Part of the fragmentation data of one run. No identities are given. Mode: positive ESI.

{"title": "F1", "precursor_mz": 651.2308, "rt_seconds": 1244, "m_z": [622.0273,550.6624,511.9098,501.3003,338.1037,337.1020,268.2724,196.8991,147.0832,111.0052], "int": [14,5,6,6,26,100,5,6,6,6]}

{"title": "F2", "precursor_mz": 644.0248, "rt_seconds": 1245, "m_z": [602.0231,530.9152,514.3862,466.3378,430.7669,421.7583,356.8812,341.0296,228.9766,147.1176], "int": [100,62,44,46,47,55,50,47,45,50]}

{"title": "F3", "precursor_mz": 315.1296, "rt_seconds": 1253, "m_z": [309.1296,217.9280,215.0197,150.0638,149.0599,148.9950,136.0041,123.1165,106.0348,105.0365], "int": [4,4,7,13,100,5,5,5,5,47]}

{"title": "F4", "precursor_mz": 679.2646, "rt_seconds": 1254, "m_z": [622.0380,621.9442,600.8976,366.1379,365.1346,338.1108,337.1047,165.9952,163.0717,105.0330], "int": [17,6,6,24,100,19,46,6,8,8]}

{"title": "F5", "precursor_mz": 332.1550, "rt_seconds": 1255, "m_z": [284.9316,215.8704,150.0613,149.0598,134.0114,106.0333,105.0339], "int": [2,3,19,100,2,2,27]}

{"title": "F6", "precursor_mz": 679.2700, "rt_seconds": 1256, "m_z": [622.0339,602.0290,538.9116,466.8604,417.0835,366.1440,365.1353,337.1044,222.0215,214.9682], "int": [10,5,5,6,6,15,100,49,5,5]}

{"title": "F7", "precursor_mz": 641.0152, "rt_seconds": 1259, "m_z": [619.0451,602.0241,601.7551,569.8293,538.7975,520.0114,518.0121,366.7233,365.1390,330.8809], "int": [32,100,27,41,32,35,29,29,29,30]}

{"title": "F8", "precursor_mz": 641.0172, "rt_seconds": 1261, "m_z": [622.0458,603.0407,602.0397,537.9925,525.3977,456.4449,420.3825,389.8684,345.9767,337.1119], "int": [30,33,100,25,25,28,24,27,29,26]}

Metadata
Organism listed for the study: Colostethus panamansis
Mass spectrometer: maXis
Medium: R2A broth
Setting: ventral skin
Extract: ethyl acetate
Project: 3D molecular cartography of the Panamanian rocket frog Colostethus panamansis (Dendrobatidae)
